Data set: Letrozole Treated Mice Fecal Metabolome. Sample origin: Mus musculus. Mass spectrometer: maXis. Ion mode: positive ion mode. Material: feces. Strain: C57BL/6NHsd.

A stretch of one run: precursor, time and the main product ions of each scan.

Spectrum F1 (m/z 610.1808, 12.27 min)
# m/e	Relative intensity
186.1188	0.19
213.1108	0.09
226.9502	0.20
239.0930	0.64
267.1694	0.09
299.0523	0.12
301.0587	0.13
337.1023	0.47
351.7169	0.09
355.0658	1.00
356.0661	0.37
357.0671	0.14
358.0594	0.09
415.0384	0.12
416.0310	0.14
418.9925	0.14
439.2913	0.09
505.3357	0.10
576.3728	0.09
607.4701	0.26
608.4716	0.17
610.1746	0.13

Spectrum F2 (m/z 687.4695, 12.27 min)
# m/e	Relative intensity
117.0883	0.86
157.1167	0.41
175.1316	0.62
215.1406	0.52
233.1733	0.54
251.1849	0.32
291.2146	0.32
371.2349	0.35
380.2468	0.27
389.2540	0.39
409.2643	0.51
438.2855	0.34
447.2906	0.33
467.3104	0.27
467.8062	0.27
505.3373	0.35
506.3365	0.29
563.3754	0.33
621.4099	0.35
679.4621	0.67
680.4622	0.39
687.4672	1.00

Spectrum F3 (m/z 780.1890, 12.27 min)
# m/e	Relative intensity
87.0372	0.15
99.0797	0.17
115.0722	0.15
117.0879	0.26
157.1174	0.25
175.1277	0.44
226.9488	0.31
233.1715	0.34
377.2140	0.20
380.2434	0.14
447.2929	0.16
461.7835	0.14
511.3357	0.15
519.3430	0.27
548.3617	0.15
563.3694	0.15
668.4280	0.16
709.5189	0.34
725.4855	0.16
738.4849	0.14
777.8740	0.29
780.1882	1.00

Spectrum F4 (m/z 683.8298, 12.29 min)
# m/e	Relative intensity
117.0858	0.42
157.1175	0.21
175.1287	0.64
186.1184	0.19
233.1720	0.29
251.1840	0.14
273.1766	0.13
337.1028	0.32
338.1034	0.32
339.1089	0.13
365.1340	0.85
366.1370	1.00
367.1361	0.29
389.2462	0.38
409.2592	0.15
447.2912	0.34
505.3349	0.36
525.3496	0.20
563.3738	0.25
564.3774	0.15
621.4132	0.31
679.4550	0.39

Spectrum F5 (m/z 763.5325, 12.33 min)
# m/e	Relative intensity
99.0762	0.54
115.0707	0.25
117.0868	1.00
133.0828	0.20
157.1183	0.57
175.1280	0.73
215.1450	0.24
226.9464	0.38
229.1384	0.19
233.1725	0.84
253.1580	0.26
291.2155	0.28
391.2325	0.30
419.2599	0.20
449.2671	0.26
497.3156	0.20
507.3116	0.20
526.3419	0.19
621.4257	0.23
681.4387	0.21
737.4979	0.27
763.5356	0.33

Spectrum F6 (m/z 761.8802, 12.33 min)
# m/e	Relative intensity
99.0767	0.20
115.0715	0.37
117.0862	0.60
157.1191	0.66
158.1210	0.29
158.9586	0.23
175.1316	1.00
197.1097	0.29
215.1594	0.27
233.1719	0.88
234.1759	0.23
273.1968	0.23
291.2138	0.30
349.2562	0.26
375.2312	0.24
420.8780	0.20
445.2287	0.53
465.3315	0.22
497.3110	0.32
507.3069	0.21
679.4597	0.20
709.4733	0.22

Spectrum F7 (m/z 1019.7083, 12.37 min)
# m/e	Relative intensity
118.0903	0.16
157.1265	0.09
186.1182	0.11
187.1317	0.10
233.1674	0.11
273.1762	0.15
302.2074	0.23
350.2603	0.08
448.3071	0.12
505.3397	0.20
513.3907	0.10
563.3739	0.12
621.4243	0.29
622.4127	0.09
679.4485	0.14
737.5105	0.12
853.5747	0.10
1016.2255	0.29
1016.7344	1.00
1017.2340	0.54
1017.7422	0.21
1019.7031	0.55

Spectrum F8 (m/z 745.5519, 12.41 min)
# m/e	Relative intensity
115.0721	0.28
117.0875	0.61
133.0804	0.13
157.1131	0.20
159.1319	0.12
175.1310	1.00
191.1275	0.15
215.1434	0.16
226.9496	0.22
233.1733	0.55
273.1823	0.13
291.2156	0.23
294.9415	0.12
302.2208	0.13
347.2082	0.15
447.2906	0.14
463.2869	0.16
505.3276	0.13
521.3384	0.15
621.4116	0.12
637.4061	0.21
679.5521	0.12

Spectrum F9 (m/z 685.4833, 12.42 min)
# m/e	Relative intensity
117.0868	0.89
157.1188	0.38
175.1295	1.00
186.1210	0.62
215.1402	0.32
215.1591	0.31
233.1712	0.74
244.1611	0.31
291.2155	0.41
331.2101	0.29
380.2416	0.30
389.2503	0.64
409.2644	0.46
438.2874	0.37
438.7903	0.40
447.2926	1.00
467.3051	0.40
505.3320	0.98
525.3529	0.28
563.3741	0.70
621.4165	0.73
679.4626	0.71

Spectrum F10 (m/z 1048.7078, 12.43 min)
# m/e	Relative intensity
115.0742	0.10
133.0798	0.12
249.1125	0.08
338.1748	0.08
376.2681	0.11
444.3131	0.08
465.3618	0.10
489.3242	0.10
507.8567	0.09
510.8412	0.09
513.3918	0.15
557.4208	0.13
560.8914	0.11
696.4302	0.08
870.7275	0.09
1018.6960	0.15
1019.2260	0.14
1037.2711	0.08
1045.7355	0.61
1046.2319	0.66
1046.7302	0.53
1048.7074	1.00

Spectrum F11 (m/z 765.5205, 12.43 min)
# m/e	Relative intensity
117.0886	0.32
133.0826	0.25
157.1200	0.40
158.9642	0.23
175.1301	0.38
226.9475	0.23
233.1738	0.40
273.1884	0.24
291.2166	0.31
389.2484	0.20
391.2320	0.21
410.2692	0.19
424.2708	0.25
468.2981	0.22
497.3155	0.29
555.3713	0.18
621.4216	0.24
679.4658	0.30
681.4462	0.23
763.1885	0.19
763.5270	0.29
765.5288	1.00

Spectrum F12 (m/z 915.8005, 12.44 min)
# m/e	Relative intensity
149.1025	0.05
175.1329	0.06
176.1170	0.05
226.9471	0.18
233.1700	0.09
265.2548	0.06
298.9697	0.06
339.2891	0.05
371.2490	0.06
439.3871	0.06
447.2994	0.05
458.8022	0.05
516.2101	0.05
529.1856	0.05
557.3389	0.06
580.9034	0.05
615.5288	0.07
666.4291	0.05
770.8804	0.05
780.5357	0.07
913.7910	0.14
915.8036	1.00

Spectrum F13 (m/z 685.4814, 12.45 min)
# m/e	Relative intensity
115.0705	0.29
117.0868	0.60
157.1195	0.47
175.1304	0.88
186.1199	0.44
215.1398	0.36
233.1719	1.00
244.1624	0.23
291.2141	0.36
313.1973	0.23
371.2417	0.23
380.2465	0.25
389.2510	0.70
409.2665	0.43
438.2837	0.39
447.2878	0.71
467.3097	0.40
505.3365	0.68
563.3735	0.68
621.4147	0.55
622.4188	0.23
679.4530	0.67

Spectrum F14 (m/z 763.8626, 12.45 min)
# m/e	Relative intensity
99.0752	0.33
115.0714	0.17
117.0873	0.49
157.1199	0.45
175.1310	0.48
215.1389	0.21
216.1349	0.19
226.9465	0.20
233.1718	1.00
291.2133	0.31
391.2292	0.23
420.8804	0.23
447.2976	0.20
507.3203	0.23
555.3553	0.21
563.3668	0.27
621.4237	0.21
623.3931	0.22
679.4531	0.26
739.4702	0.29
753.4935	0.17
761.5482	0.17

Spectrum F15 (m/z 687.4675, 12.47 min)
# m/e	Relative intensity
117.0867	0.34
175.1291	0.67
186.1196	0.29
233.1723	0.35
273.1841	0.46
291.2136	0.23
331.2074	0.22
371.2378	0.26
380.2422	0.54
389.2506	0.41
409.2638	0.57
438.2830	0.54
447.2924	0.78
467.3062	0.49
467.8091	0.22
505.3320	0.60
506.3369	0.25
525.3476	0.30
563.3799	0.46
621.4202	0.50
679.4587	0.67
687.4673	1.00

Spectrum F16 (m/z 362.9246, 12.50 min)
# m/e	Relative intensity
90.9755	0.06
105.0300	1.00
105.0609	0.07
106.0334	0.22
107.0300	0.05
158.9596	0.06
163.0732	0.40
164.0714	0.06
165.0732	0.07
243.0923	0.09
262.2244	0.05
276.1261	0.06

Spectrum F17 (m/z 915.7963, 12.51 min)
# m/e	Relative intensity
115.0698	0.12
117.0889	0.06
149.0907	0.05
165.0907	0.06
190.0149	0.05
226.9509	0.18
232.1381	0.06
233.1675	0.07
249.1094	0.08
293.1368	0.05
301.0147	0.05
311.2941	0.14
323.1365	0.05
362.9290	0.05
460.7878	0.05
470.2857	0.07
513.3882	0.06
514.4030	0.06
566.5201	0.05
621.4231	0.05
913.7988	0.06
915.7994	1.00

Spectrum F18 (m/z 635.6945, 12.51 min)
# m/e	Relative intensity
133.0981	0.17
175.1270	0.22
226.9483	1.00
227.0273	0.10
323.1938	0.11
337.1031	0.15
338.1014	0.10
338.2729	0.10
362.9221	0.18
365.1371	0.18
378.2331	0.11
380.7639	0.12
407.2979	0.18
425.2668	0.15
430.9042	0.15
432.2714	0.10
435.2626	0.11
450.9944	0.12
463.2841	0.10
466.8161	0.11
475.3072	0.11
621.4163	0.17

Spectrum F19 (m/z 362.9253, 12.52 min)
# m/e	Relative intensity
105.0296	1.00
106.0353	0.12
106.0680	0.05
122.0681	0.07
163.0710	0.63
164.0781	0.11
185.0959	0.04
265.1726	0.06
296.1240	0.08
361.1720	0.05
361.2646	0.07

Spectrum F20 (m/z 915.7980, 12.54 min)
# m/e	Relative intensity
89.0526	0.05
102.8900	0.06
118.0879	0.05
149.0923	0.06
175.1321	0.05
188.1026	0.05
190.0175	0.05
226.9440	0.11
249.1166	0.07
252.1581	0.05
345.2062	0.05
358.0560	0.05
438.7750	0.05
532.8515	0.05
650.9246	0.05
857.5774	0.06
858.5813	0.05
872.2252	0.06
877.5696	0.05
913.6432	0.06
913.7753	0.05
915.7945	1.00

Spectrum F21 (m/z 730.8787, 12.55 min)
# m/e	Relative intensity
99.0769	0.32
101.0947	0.19
115.0734	0.31
117.0880	0.78
137.1048	0.29
157.1181	0.34
175.1312	0.77
195.1443	0.18
215.1402	0.37
226.9465	0.30
233.1702	1.00
255.1560	0.20
291.2134	0.42
433.2942	0.18
495.3284	0.21
496.3239	0.19
535.3395	0.29
563.3742	0.21
564.3750	0.17
621.4142	0.31
679.4620	0.26
680.4609	0.22

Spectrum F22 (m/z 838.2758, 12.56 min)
# m/e	Relative intensity
87.0391	0.32
99.0762	0.43
108.0821	0.24
117.0877	1.00
133.0802	0.24
157.1182	0.27
159.1314	0.15
175.1305	0.51
176.1303	0.24
215.1618	0.22
233.1731	0.50
234.1732	0.15
273.2050	0.16
291.2138	0.19
308.2568	0.16
447.3130	0.14
448.7969	0.15
451.8050	0.14
491.4498	0.14
634.8798	0.18
706.4935	0.18
836.7200	0.15

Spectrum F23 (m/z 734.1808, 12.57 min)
# m/e	Relative intensity
99.0757	0.35
116.0778	0.27
117.0871	0.58
157.1198	0.54
175.1295	1.00
186.1210	0.33
197.1129	0.28
226.9519	0.45
233.1736	0.41
291.2161	0.30
302.2043	0.24
424.2708	0.36
447.2821	0.51
453.7927	0.28
467.3008	0.34
511.8352	0.29
603.4092	0.25
621.4315	0.35
627.4222	0.25
651.4171	0.32
679.4585	0.32
710.4713	0.27

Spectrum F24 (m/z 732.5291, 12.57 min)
# m/e	Relative intensity
87.0389	0.21
115.0704	0.33
117.0866	0.76
157.1194	0.46
175.1305	1.00
215.1437	0.28
226.9474	0.40
233.1730	0.61
234.1732	0.25
259.1681	0.28
291.2157	0.22
331.2044	0.23
389.2636	0.21
419.2591	0.32
447.2884	0.46
477.3047	0.45
496.3308	0.23
536.3538	0.24
563.3776	0.21
569.3743	0.29
593.3848	0.29
709.4655	0.45

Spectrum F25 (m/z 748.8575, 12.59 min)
# m/e	Relative intensity
99.0756	0.60
115.0706	0.41
117.0860	0.95
157.1220	0.77
175.1296	0.98
186.1235	0.47
215.1423	0.30
233.1718	1.00
244.1628	0.27
273.1991	0.28
291.2125	0.39
388.2439	0.29
389.2507	0.30
447.2890	0.27
463.2874	0.41
521.3235	0.37
579.3759	0.27
621.4218	0.33
637.4128	0.37
679.4606	0.34
695.4578	0.32
738.5045	0.33

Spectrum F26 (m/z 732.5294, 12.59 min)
# m/e	Relative intensity
115.0712	0.20
117.0872	0.59
157.1191	0.45
175.1294	1.00
186.1184	0.21
215.1425	0.35
226.9480	0.39
233.1742	0.98
291.2143	0.27
361.2233	0.23
362.9307	0.20
389.2555	0.23
409.2729	0.34
419.2570	0.31
447.2910	0.34
477.3077	0.23
505.3306	0.31
563.3782	0.27
621.4189	0.27
679.4587	0.32
709.4675	0.20
732.5367	0.22

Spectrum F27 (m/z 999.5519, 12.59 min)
# m/e	Relative intensity
337.1039	1.00
338.1074	0.24
339.1162	0.03
557.4281	0.02
685.4374	0.15
686.4402	0.04

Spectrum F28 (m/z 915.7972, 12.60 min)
# m/e	Relative intensity
157.1189	0.07
175.1350	0.08
216.9176	0.08
226.9457	0.12
233.1727	0.09
247.1000	0.05
247.2393	0.07
291.2241	0.05
293.1424	0.08
299.7255	0.05
311.2886	0.07
337.1067	0.10
353.7048	0.06
395.2483	0.08
409.7687	0.07
439.8672	0.06
509.2062	0.05
605.5156	0.07
649.5134	0.05
841.4592	0.06
872.2525	0.05
915.7994	1.00

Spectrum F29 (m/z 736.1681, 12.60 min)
# m/e	Relative intensity
117.0868	1.00
157.1205	0.47
175.1307	0.35
186.1210	0.33
197.1108	0.24
205.1441	0.24
215.1396	0.24
226.9481	0.68
233.1736	0.92
380.2408	0.23
433.2780	0.38
477.2998	0.31
496.3226	0.41
505.3277	0.40
511.3267	0.25
535.3379	0.25
563.3824	0.33
569.3828	0.25
621.4225	0.41
679.4523	0.23
734.1774	0.23
736.1656	0.99

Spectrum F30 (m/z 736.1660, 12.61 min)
# m/e	Relative intensity
115.0723	0.30
117.0868	0.56
157.1243	0.21
159.1351	0.16
175.1275	0.31
226.9474	0.33
233.1702	0.30
273.1800	0.20
291.2117	0.37
313.1920	0.22
361.2166	0.30
366.2278	0.19
409.2585	0.20
438.2803	0.18
447.2960	0.24
453.2916	0.24
467.3109	0.18
563.3702	0.22
593.3815	0.23
621.4117	0.17
651.4357	0.17
736.1602	1.00
